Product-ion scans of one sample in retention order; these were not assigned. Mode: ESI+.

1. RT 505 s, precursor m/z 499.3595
mz,intensity
89.054,12
108.963,16
148.059,15
168.038,17
185.886,10
190.904,16
197.057,17
211.093,12
284.816,13
301.210,16
324.262,14
394.409,25
395.409,38
412.933,13
415.701,15
438.072,13
462.149,11
464.726,10
476.274,11
480.138,13
497.367,13
499.364,100

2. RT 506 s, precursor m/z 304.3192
mz,intensity
99.115,100
113.131,83
127.146,37
138.901,40
162.902,47
162.924,46
165.080,44
212.861,42
215.926,35
217.885,21
220.880,45
225.259,71
243.161,40
251.909,40
256.891,40
261.853,27
262.913,38
279.892,59

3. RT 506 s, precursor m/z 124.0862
mz,intensity
82.944,11
109.038,16
124.087,100

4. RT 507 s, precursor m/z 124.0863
mz,intensity
123.088,12
124.038,8
124.088,100
124.313,4
124.433,3

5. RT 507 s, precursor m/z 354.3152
mz,intensity
99.063,56
111.119,90
117.069,74
125.034,91
130.988,53
147.081,37
164.922,65
168.136,59
177.126,49
233.090,53
260.119,71
267.243,51
282.295,40
283.238,73
295.278,83
303.149,45
313.298,100
314.295,83
327.154,40
331.302,64
332.310,88
349.324,60

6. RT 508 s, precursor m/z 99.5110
mz,intensity
99.107,100

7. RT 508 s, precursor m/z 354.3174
mz,intensity
90.977,19
97.098,19
99.064,25
103.058,26
107.068,28
113.075,19
114.081,22
118.071,21
135.081,14
181.013,21
214.142,25
242.860,22
245.242,22
285.084,20
295.295,16
313.288,26
331.303,100
332.298,15
350.352,32
351.306,16
352.350,16
354.316,63

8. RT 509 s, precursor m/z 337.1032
mz,intensity
82.026,48
146.002,30
190.899,43
198.146,45
254.138,39
297.238,31
319.298,26
332.023,45
337.103,100

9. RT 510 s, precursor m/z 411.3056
mz,intensity
90.975,11
253.284,15
269.171,12
274.109,15
295.083,10
300.824,11
301.235,12
313.689,4
315.191,7
316.328,10
324.803,12
332.393,12
338.177,5
341.269,5
342.317,3
352.357,8
364.298,8
409.462,11
411.307,100

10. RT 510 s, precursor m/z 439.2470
mz,intensity
84.085,11
142.934,45
211.992,19
234.817,20
243.012,22
264.097,30
303.215,39
304.823,18
325.291,32
326.701,21
368.911,9
370.107,7
382.323,31
392.780,25
399.789,16
422.710,20
422.771,23
425.305,20
439.248,100

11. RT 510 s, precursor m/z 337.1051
mz,intensity
106.047,28
151.005,46
162.906,47
168.038,45
170.111,33
226.960,46
247.033,14
293.143,56
311.875,33
314.845,35
319.284,40
337.108,100

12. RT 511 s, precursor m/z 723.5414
mz,intensity
89.056,66
115.075,58
131.065,50
133.089,65
134.087,56
165.162,43
203.809,48
207.097,52
265.158,43
309.188,43
331.172,60
439.326,50
465.271,45
525.003,45
587.402,50
625.327,46
642.354,46
717.499,100
720.428,52
720.673,44
721.143,61
723.550,92

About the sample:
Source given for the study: Homo sapiens
Instrument: maXis
Preparation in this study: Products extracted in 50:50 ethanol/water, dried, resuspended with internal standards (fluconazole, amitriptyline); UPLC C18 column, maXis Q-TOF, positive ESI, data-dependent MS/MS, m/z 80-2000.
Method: UPLC-Q-TOF maXis positive mode
Material: personal beauty product
Dataset: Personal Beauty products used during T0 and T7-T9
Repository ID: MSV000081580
